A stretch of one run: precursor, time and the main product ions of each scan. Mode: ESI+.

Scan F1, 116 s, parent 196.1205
peak_mz	142.9543	132.9583	155.9725	111.9844	114.9477	169.0771	120.0794	72.9377	129.1014	121.0839	84.0787	140.9580	150.9715	70.9608
Abund	1000	563	295	273	272	221	220	128	86	65	58	55	54	42

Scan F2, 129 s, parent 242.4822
peak_mz	98.9750	84.0829	99.9781	70.0636	98.0624	116.0713	159.0023	116.9858	185.1026	200.1537	145.0772	154.0777	129.1045	124.0864
Abund	1000	110	108	107	84	79	74	72	71	70	58	58	57	51

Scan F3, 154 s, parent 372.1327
peak_mz	211.0870	210.0789	372.1324	212.0885	182.0816	310.1104	145.0835	144.0823	224.0913	181.0966	243.0633	170.0790	210.0577	160.0639
Abund	1000	746	532	202	103	96	74	71	66	64	61	60	60	60

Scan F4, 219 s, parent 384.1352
peak_mz	223.0865	211.0863	384.1362	224.0895	366.1217	212.0892	174.0574	221.0826	351.1020	367.1357	324.3271	157.1003	237.0491	274.7886
Abund	1000	487	177	171	80	48	39	37	36	28	27	26	26	25

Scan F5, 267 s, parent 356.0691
peak_mz	207.0546	219.0228	237.0342	244.0395	253.0452	179.0607	208.0588	263.0161	255.0456	281.0239	220.0251	225.0663	181.0748	144.1401
Abund	1000	633	442	230	212	208	188	127	89	79	77	71	66	60

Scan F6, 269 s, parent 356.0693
peak_mz	207.0550	219.0240	237.0338	179.0597	244.0395	253.0460	263.0128	208.0587	225.0654	181.0760	220.0239	255.0443	256.9631	281.0257
Abund	1000	649	329	326	290	224	192	126	117	104	93	89	58	44

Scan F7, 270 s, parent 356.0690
peak_mz	207.0547	219.0228	237.0342	179.0598	244.0394	253.0458	255.0454	181.0746	208.0580	225.0665	314.9642	132.0078	238.0386	220.0250
Abund	1000	911	408	389	323	208	155	149	140	114	81	76	70	60

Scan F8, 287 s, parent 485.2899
peak_mz	412.2877	470.2877	158.0812	227.1453	337.2521	161.1332	319.2403	213.1623	413.2789	225.1637	76.0383	171.1142	211.1505	468.2407
Abund	1000	638	495	468	419	355	293	256	233	228	210	203	194	191

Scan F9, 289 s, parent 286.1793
peak_mz	286.1815	172.0759	160.0744	173.0796	127.1109	200.0693	145.0530	159.0679	175.0169	132.0808	184.0765	241.0594	244.1674	161.0791
Abund	1000	824	328	130	96	83	67	66	58	45	44	40	39	39

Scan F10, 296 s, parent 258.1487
peak_mz	258.1483	159.0683	98.9748	175.0623	172.0748	158.0606	184.0759	160.0728	155.9751	162.0546	144.0444	198.0893	145.0471	146.0611
Abund	1000	943	872	466	456	316	292	285	266	171	151	144	128	128

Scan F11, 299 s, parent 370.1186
peak_mz	197.0704	209.0705	174.0541	162.0548	370.1183	352.1088	210.0739	198.0737	175.0591	353.1127	181.0765	233.0712	334.0995	128.0483
Abund	1000	969	844	298	210	177	152	120	105	57	54	37	24	21

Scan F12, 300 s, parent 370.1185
peak_mz	209.0711	197.0704	174.0542	162.0553	352.1076	210.0746	120.0450	198.0723	175.0592	370.1159	353.1128	146.0594	233.0742	126.1062
Abund	1000	872	857	355	230	114	84	68	66	62	50	37	36	28

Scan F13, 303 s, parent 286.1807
peak_mz	270.1853	286.1825	159.0673	268.0955	175.0141	240.2331	160.0753	268.1665	184.0747	172.0755	175.0675	212.1055	158.0588	187.0995
Abund	1000	577	518	410	338	302	266	213	192	190	149	121	111	103

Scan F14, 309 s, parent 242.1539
peak_mz	98.9751	159.0680	242.1545	184.0752	172.0757	185.0820	198.0920	160.0714	186.0910	199.1009	140.0031	116.9856	196.0650	99.9814
Abund	1000	999	769	301	213	161	93	89	84	73	72	51	51	45

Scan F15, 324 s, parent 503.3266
peak_mz	244.1694	260.1644	245.1735	261.1679	242.1550
Abund	1000	860	165	150	68

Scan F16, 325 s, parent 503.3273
peak_mz	244.1693	260.1645	261.1676	245.1727	242.1539
Abund	1000	820	157	129	75

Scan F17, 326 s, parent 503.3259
peak_mz	244.1690	260.1639	245.1722	261.1674	242.1535
Abund	1000	761	159	138	45

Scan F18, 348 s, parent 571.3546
peak_mz	286.1789	287.1813	268.0969	260.1646	284.1645	266.0789	268.1693	269.0993	261.1698	285.1686	290.1542	488.1377
Abund	1000	174	153	102	79	42	36	31	26	25	25	22

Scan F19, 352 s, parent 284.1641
peak_mz	196.0751	284.1635	175.0625	210.0921	159.0680	224.1068	184.0762	188.0705	158.0612	146.0596	198.0917	200.0715	238.1208	185.0824
Abund	1000	497	454	411	389	320	308	258	172	139	135	122	109	105

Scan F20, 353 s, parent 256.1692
peak_mz	159.0679	256.1688	184.0756	186.0545	185.0827	172.0753	175.0621	186.0892	146.0612	173.0825	188.0690	174.0545	198.0919	168.0806
Abund	1000	833	472	435	396	341	185	150	89	86	81	62	50	49

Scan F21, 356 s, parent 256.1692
peak_mz	159.0681	256.1692	184.0757	186.0535	172.0759	185.0830	175.0627	186.0891	173.0832	174.0545	168.0811	198.0907	146.0595	188.0699
Abund	1000	781	541	389	375	368	194	112	98	85	72	63	62	62

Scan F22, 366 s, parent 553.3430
peak_mz	268.1688	286.1807	270.1847	287.1830	269.1742	290.1505	271.1877	198.0907
Abund	1000	869	247	177	161	55	32	23

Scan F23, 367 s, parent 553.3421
peak_mz	286.1797	268.1693	270.1838	269.1736	287.1823	271.1888	284.1640	290.1527	288.1884
Abund	1000	743	354	142	121	87	42	36	22

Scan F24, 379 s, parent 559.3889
peak_mz	272.1999	288.1951	270.1844	273.2036	289.1989	271.1884	292.1666
Abund	1000	910	342	203	191	93	24

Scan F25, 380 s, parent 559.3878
peak_mz	272.2003	288.1953	270.1847	273.2038	289.1989	271.1877	292.1667	290.2016
Abund	1000	989	389	204	194	103	38	31

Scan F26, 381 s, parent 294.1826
peak_mz	172.0752	159.0670	224.1082	184.0768	186.0892	294.1833	211.0941	198.0932	160.0741	107.0482	161.0971	185.0862	173.0837	151.1112
Abund	1000	887	445	431	369	367	241	237	181	157	144	138	118	105

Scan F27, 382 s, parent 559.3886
peak_mz	288.1946	272.2000	270.1842	273.2037	289.1997	292.1671	271.1896	294.1815	293.1711	288.1659
Abund	1000	973	500	261	240	193	116	65	25	22

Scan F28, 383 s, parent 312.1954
peak_mz	186.0545	312.1957	184.0747	158.0605	159.0651	201.0789	187.0586	172.0757	185.0804	202.0832	176.0706	200.0735	183.0673	130.0654
Abund	1000	595	545	414	129	123	119	85	69	65	46	40	32	32

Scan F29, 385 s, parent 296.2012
peak_mz	296.2011	159.0683	184.0759	198.0919	185.0824	172.0756	160.0737	183.0691	210.0909	186.0896	199.0993	224.1075	173.0821	211.0998
Abund	1000	793	269	221	148	142	130	101	75	67	56	44	38	35

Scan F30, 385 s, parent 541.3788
peak_mz	270.1860	272.2004	184.0743	483.2480	104.1075	273.2058	271.1889	484.2491	86.0955	286.1808	146.9823	337.2801	211.0858	526.3260
Abund	1000	779	566	382	264	249	234	92	87	62	57	47	46	46

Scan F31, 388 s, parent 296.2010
peak_mz	159.0684	296.2012	184.0750	185.0829	172.0756	198.0897	160.0750	186.0895	196.0773	168.0809	210.0913	224.1051	183.0670	197.0836
Abund	1000	822	434	296	159	133	102	85	56	47	46	44	42	40

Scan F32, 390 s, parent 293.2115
peak_mz	159.0685	185.0837	293.2114	184.0758	172.0762	160.0786	266.1601	183.0695	199.0992	196.0751	250.1885	222.0918	130.0665	145.0527
Abund	1000	247	211	191	163	147	142	108	107	101	99	84	80	73

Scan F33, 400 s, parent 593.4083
peak_mz	296.2011	298.2159	297.2040	299.2192	185.0841
Abund	1000	932	272	171	60

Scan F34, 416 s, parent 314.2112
peak_mz	314.2113	175.0624	198.0916	188.0711	184.0758	159.0673	174.0534	199.0976	146.0604	186.0546	158.0618	185.0827	172.0746	162.0542
Abund	1000	192	160	118	105	82	74	72	62	62	52	50	45	40

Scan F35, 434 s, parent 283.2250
peak_mz	186.0544	175.0621	146.0602	200.0709	199.0625	188.0712	212.0717	121.0184	174.0559	176.0714	214.0847	202.0888	183.0670	196.0742
Abund	1000	701	564	542	449	296	292	281	255	244	153	152	146	141

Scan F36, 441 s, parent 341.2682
peak_mz	159.0683	175.0638	188.0698	172.0746	174.0544	176.0671	172.0435	324.2310	186.0901	200.1076	202.0840	69.0704	71.0483	240.2359
Abund	1000	860	667	581	419	391	377	369	359	312	312	287	280	215

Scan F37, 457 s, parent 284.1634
peak_mz	186.0553	175.0617	284.1647	146.0609	188.0684	174.0537	202.0866	226.0876	200.0711	214.0861	172.0764	147.0667	212.0723	189.0768
Abund	1000	986	464	441	293	194	186	145	100	92	85	84	81	77

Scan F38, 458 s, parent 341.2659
peak_mz	341.2671	175.0625	188.0717	174.0585	69.0731	240.2313	176.0672	177.2235	189.0785	208.0476	183.0659	230.1150	258.0844	286.0849
Abund	1000	193	141	134	120	114	88	88	79	79	78	78	72	72

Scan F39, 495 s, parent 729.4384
peak_mz	729.4379	437.3235	315.1055	184.0730	583.3845	531.2794	590.5552	438.3271	584.3851	316.1060	591.5350	439.3296	589.5577	532.2759
Abund	1000	329	313	232	176	122	50	46	43	41	38	33	33	32

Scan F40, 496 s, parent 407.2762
peak_mz	407.2755	184.0758	211.1276	314.2556	72.0818	293.1347	317.1871	238.0630	309.1552	185.0819	265.2712	169.1029	227.1818	257.9911
Abund	1000	190	161	97	85	82	82	58	57	53	51	50	50	50

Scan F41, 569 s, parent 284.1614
peak_mz	186.0548	174.0544	175.0618	284.1620	199.0623	146.0584	147.0682	202.0859	176.0677	154.0603	160.0392	228.1001	143.0735	158.0935
Abund	1000	622	536	493	445	405	343	260	204	185	131	131	123	118

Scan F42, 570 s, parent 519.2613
peak_mz	519.2603	260.1640	240.1352	258.1464	157.0860	477.2887	212.0968	111.0810	167.0578	234.1296	268.0991	517.3649	104.1041	264.2872
Abund	1000	108	38	24	23	21	20	19	19	16	16	16	15	15

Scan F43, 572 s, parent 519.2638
peak_mz	519.2626	240.1378	260.1668	207.0548	261.1713	241.1416	183.0694	321.1425	342.2395	225.0645	211.1041	258.2747	505.3045	517.3840
Abund	1000	175	98	35	34	30	28	27	22	22	19	19	18	18

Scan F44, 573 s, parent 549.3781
peak_mz	549.3761	288.1979	547.3887	407.2799	264.2690	211.0880	335.2192	183.0632	260.1686	165.0568	435.2522	298.3474	237.0768	243.0821
Abund	1000	572	549	425	373	275	254	210	196	167	158	149	137	133

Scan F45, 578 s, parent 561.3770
peak_mz	561.3766	519.2622	559.5174	520.2709	284.1680	448.2643	236.1277	251.1283	559.4126	179.0685	255.1542	302.1615	249.1112	184.0780
Abund	1000	954	688	259	229	219	165	159	158	125	106	106	105	97

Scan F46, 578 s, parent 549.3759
peak_mz	549.3780	407.2781	307.1904	437.2171	408.2779	264.2724	298.3502	288.1967	547.4048	379.2449	547.3765	270.1858	335.2216	212.0917
Abund	1000	269	143	142	137	110	103	101	91	88	86	86	84	78

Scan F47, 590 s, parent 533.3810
peak_mz	533.3819	495.2987	195.0994	363.1722	339.2917	531.3958	251.0468	419.2330	417.2556	377.1856	362.1986	282.2798	307.1154	251.1260
Abund	1000	129	65	44	38	24	24	24	24	24	22	21	21	20

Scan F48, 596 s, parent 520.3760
peak_mz	240.1370	241.1407	183.0679	184.0743	242.1438	197.0820	260.1628
Abund	1000	150	74	57	30	25	23

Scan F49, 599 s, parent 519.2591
peak_mz	519.2590	260.1631	240.1375	258.1516	241.1415	261.1662	184.0748	307.1076	517.4208	364.1574	259.1534	197.0852	183.0753	503.6077
Abund	1000	626	190	52	42	33	31	27	25	24	21	19	18	18

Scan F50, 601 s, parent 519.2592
peak_mz	519.2582	260.1629	232.1310	240.1354	258.1472	261.1662	242.1502	363.1717	233.1355	266.1576	517.3882	210.0791	184.0753	501.3048
Abund	1000	366	91	60	53	35	29	18	17	16	16	13	12	12

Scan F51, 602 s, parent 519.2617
peak_mz	519.2610	242.1535	260.1664	232.1337	240.1373	261.1686	160.0724	243.1540	364.1686	363.1717	258.1461	99.0854	233.1358	469.2812
Abund	1000	221	128	102	37	27	22	22	20	19	19	17	16	16

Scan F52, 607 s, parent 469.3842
peak_mz	469.3852	232.1329	233.1370	260.1652	261.1680	204.1008	328.2295	142.9419	205.1041	162.0534	289.2027	467.3689	203.0949	214.1815
Abund	1000	236	72	52	24	23	17	13	13	11	10	10	9	9

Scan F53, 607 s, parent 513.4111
peak_mz	513.4109	258.1479	511.3958	276.1577	259.1520	277.1640	274.1429	363.1702	419.2286	175.1481	198.0921	469.3944	251.0467	471.2400
Abund	1000	321	105	89	51	24	23	19	10	9	8	8	8	8

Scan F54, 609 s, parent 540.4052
peak_mz	258.1479	286.1794	260.1614	276.1580	497.2789	259.1506	540.4025	288.1948	498.2830	304.1907	287.1831	289.1993	277.1610	274.1421
Abund	1000	291	225	197	192	189	178	98	62	53	46	44	40	38

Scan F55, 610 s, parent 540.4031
peak_mz	258.1478	276.1584	259.1518	260.1622	540.4022	497.2789	538.4120	288.1954	286.1821	277.1621	274.1779	498.2845	274.1453
Abund	1000	199	189	164	107	84	67	62	50	50	43	34	31

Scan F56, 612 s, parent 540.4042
peak_mz	258.1479	276.1594	259.1518	260.1635	538.4125	288.1953	540.4033	497.2814	498.2836	274.1800	261.1659	286.1802	277.1651	302.2074
Abund	1000	284	233	219	167	125	116	98	64	64	63	39	33	26

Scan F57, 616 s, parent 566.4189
peak_mz	286.1792	287.1829	304.1903	566.4190	260.1645	288.1951	305.1937	282.2794	284.1643	289.2002	310.3101	290.1200
Abund	1000	191	173	122	87	69	38	35	35	30	29	24

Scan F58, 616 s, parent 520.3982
peak_mz	242.1540	260.1641	268.1702	250.1463	520.3974	261.1675	278.1372	296.1470	258.1458	240.1396	238.1241	232.1333	191.1044	518.4403
Abund	1000	704	443	403	154	124	112	96	85	74	70	66	65	64

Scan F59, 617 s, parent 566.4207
peak_mz	286.1798	260.1638	287.1836	566.4197	288.1938	304.1907	284.1647	310.3112	282.2808	327.3366	311.3159	289.1958	305.2000	285.1717
Abund	1000	782	165	164	159	146	130	98	71	65	45	43	43	36

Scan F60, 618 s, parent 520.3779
peak_mz	260.1639	268.1692	261.1674	269.1728	240.1396	242.1530
Abund	1000	315	161	45	22	21

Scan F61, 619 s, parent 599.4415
peak_mz	599.4406	269.1652	361.2105	490.3143	264.1236	287.1754	270.1683	313.2735	488.2943	343.2027	525.8940	296.2015	265.1269	190.1229
Abund	1000	440	135	102	85	77	67	58	41	36	36	24	21	20

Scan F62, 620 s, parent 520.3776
peak_mz	260.1639	268.1692	261.1676	240.1380	269.1721	159.0679
Abund	1000	161	142	74	33	22

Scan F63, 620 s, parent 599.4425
peak_mz	599.4416	269.1647	361.2137	313.2742	287.1789	270.1689	264.1241	490.3122	343.2010	260.1612	314.2774	525.9012	362.2145	83.0858
Abund	1000	461	160	117	95	90	90	79	59	38	33	31	31	29

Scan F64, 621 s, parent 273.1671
peak_mz	273.1665	175.0621	232.0626	147.0719	172.0770	186.0588	189.0786	185.0884	146.0630	214.0880
Abund	1000	125	95	92	79	71	60	59	49	44

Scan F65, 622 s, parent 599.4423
peak_mz	599.4425	269.1664	244.1337	313.2743	286.1832	361.2116	287.1791	288.1956	343.2012	362.2122	257.2484	260.1670	314.2766	525.8920
Abund	1000	567	267	209	188	149	138	127	113	100	97	97	96	94

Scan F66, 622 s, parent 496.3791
peak_mz	240.1381	260.1639	241.1418	183.0692	258.1496	261.1674	197.0855	184.0766	181.0500	242.1535	226.1220	494.5647	211.0993
Abund	1000	494	222	118	102	98	50	48	42	36	27	21	20

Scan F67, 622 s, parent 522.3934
peak_mz	240.1378	258.1483	260.1641	241.1420	259.1529	183.0674	184.0755	284.1650	268.1698	261.1687
Abund	1000	391	194	168	106	68	51	39	33	31

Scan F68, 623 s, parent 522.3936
peak_mz	240.1377	258.1485	260.1637	241.1421	259.1522	184.0739	183.0671	284.1648	197.0842	261.1658	198.0921
Abund	1000	370	197	160	75	60	50	32	29	23	22

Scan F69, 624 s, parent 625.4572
peak_mz	625.4572	269.1651	361.2121	339.2882	270.1690	525.8957	362.2141	287.1781	343.2076	340.2939	623.0327	543.9024	95.0849	288.1825
Abund	1000	498	140	135	121	75	61	57	49	47	32	28	26	20

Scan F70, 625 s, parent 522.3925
peak_mz	260.1640	240.1382	258.1489	241.1418	261.1684	183.0678	242.1533	268.1693	184.0751	259.1550	262.1719
Abund	1000	695	155	151	150	61	50	48	30	26	20

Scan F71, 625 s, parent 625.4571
peak_mz	625.4575	269.1642	361.2133	525.8952	287.1777	343.2027	339.2916	543.9053	623.4564	109.0989	340.2942	270.1623	341.2998	526.8952
Abund	1000	691	227	187	133	121	80	64	62	61	56	52	47	45

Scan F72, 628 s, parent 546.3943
peak_mz	260.1644	284.1641	261.1675	268.1689	285.1689	262.1708	286.1803
Abund	1000	186	161	70	42	31	22

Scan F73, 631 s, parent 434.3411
peak_mz	434.3428	418.3098	416.3163	208.1129	388.3301	419.3279
Abund	1000	62	51	49	42	42

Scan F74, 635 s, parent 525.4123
peak_mz	242.1535	243.1573	525.4176	260.1665	159.0670	523.6014	261.1681	268.1739
Abund	1000	196	110	103	64	36	21	20

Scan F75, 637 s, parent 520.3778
peak_mz	260.1644	258.1494	259.1512	242.1533	261.1694	284.1636	285.1681	240.1404	174.0582	162.0558	172.0782	166.0886	123.0938	377.2575
Abund	1000	773	203	177	154	120	59	50	45	43	36	35	34	33

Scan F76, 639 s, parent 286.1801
peak_mz	175.0623	286.1818	186.0568	176.0656	174.0542	189.0743	202.0867	146.0598	162.0534	188.0723	171.1174	132.0856	167.1191	130.0668
Abund	1000	667	440	129	122	106	89	87	81	75	49	45	44	42

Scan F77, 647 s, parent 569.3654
peak_mz	286.1793	264.2711	265.2712	287.1838	304.1892	569.3698	312.1928	282.2766	567.4636	567.4255	207.0620	186.0498	253.2693	163.1475
Abund	1000	350	240	185	179	150	137	113	94	82	79	73	69	62

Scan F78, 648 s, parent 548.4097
peak_mz	286.1798	287.1835	260.1652	288.1884
Abund	1000	184	64	35

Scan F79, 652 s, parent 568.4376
peak_mz	286.1817	264.2701	304.1920	287.1848	568.4373	305.1969	282.2831	252.2735	265.2756	310.3092
Abund	1000	345	226	205	89	45	43	34	26	22

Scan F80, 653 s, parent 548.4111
peak_mz	284.1654	288.1960	268.1700	286.1813	260.1646	285.1679	289.1990	548.4075	269.1719	287.1819	270.1865	296.2046	261.1678	297.2072
Abund	1000	779	521	439	305	170	165	122	102	96	96	78	67	62

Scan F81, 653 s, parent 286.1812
peak_mz	286.1821	175.0622	186.0563	146.0599	176.0673	147.0708	188.0714	202.0875	162.0560	284.3322	174.0579	244.1688	187.0566	140.0682
Abund	1000	778	279	205	177	156	145	141	118	85	77	77	75	63

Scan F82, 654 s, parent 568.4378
peak_mz	286.1810	264.2699	304.1906	282.2780	568.4462	287.1846	265.2744	311.3123	495.2899	288.1960	252.2683	266.2765	253.2748	328.2232
Abund	1000	715	168	151	149	144	85	84	79	61	58	53	41	37

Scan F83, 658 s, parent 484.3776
peak_mz	260.1646	246.1492	261.1660	247.1534	484.3838	218.1198	159.0688	157.0737	228.1458	216.1037	423.2379	219.1175	221.1143	482.4201
Abund	1000	769	168	110	54	46	37	32	29	26	24	21	21	21

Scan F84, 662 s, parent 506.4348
peak_mz	506.4358	270.1859	246.1507	286.1785	504.4113	271.1872	375.1693	237.1123	248.1589	260.1827	172.0784	245.1670	301.1665	366.3031
Abund	1000	179	49	45	31	27	18	17	17	16	15	15	15	15

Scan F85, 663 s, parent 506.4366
peak_mz	506.4367	270.1863	271.1898	272.2048	467.3911	504.4228	260.1665	504.3680	318.2426	273.2066	375.1173	160.0796	170.1164	195.0635
Abund	1000	111	35	33	28	26	19	15	15	14	14	14	14	14

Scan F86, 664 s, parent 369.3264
peak_mz	369.3277	285.8978	331.9136	184.2047	354.9284	281.1393	321.9161	185.1073	341.9169	343.9096	287.8972	182.0975	240.2319
Abund	1000	182	65	43	43	40	40	39	38	35	31	30	25

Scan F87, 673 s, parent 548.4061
peak_mz	286.1779	287.1823	284.1607	294.1821	184.0743	288.1910	285.1696	296.1979
Abund	1000	186	96	41	28	26	24	24

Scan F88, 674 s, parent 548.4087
peak_mz	286.1793	287.1821	284.1635	312.1986	296.2038	285.1658	288.1917
Abund	1000	241	81	27	25	21	20

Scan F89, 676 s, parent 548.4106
peak_mz	286.1807	287.1849	284.1656	298.3506	546.4331	181.0496	266.1577	288.1934	268.1673	270.1889	285.1658	198.0888	548.4106	123.0412
Abund	1000	309	212	47	45	44	43	42	37	35	34	32	29	29

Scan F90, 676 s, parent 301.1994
peak_mz	301.1997	131.0869	117.0124	129.0704	299.1785	112.0741
Abund	1000	70	64	63	57	56

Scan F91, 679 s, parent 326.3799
peak_mz	326.3787	186.2230	187.2194	184.2119	307.1965	109.1009	117.0671
Abund	1000	381	35	31	26	25	24

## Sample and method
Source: Pseudomonas aeruginosa
Acquired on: impact
Run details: medium: Winstanley artificial sputum medium; strain: PAO1; time: 72 h; setting: static 24-well plate, 37 C; porcine gastric mucin % w/v: 0.5
Dataset: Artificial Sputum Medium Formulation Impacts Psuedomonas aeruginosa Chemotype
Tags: artificial sputum medium, ASM, Biofilm
MassIVE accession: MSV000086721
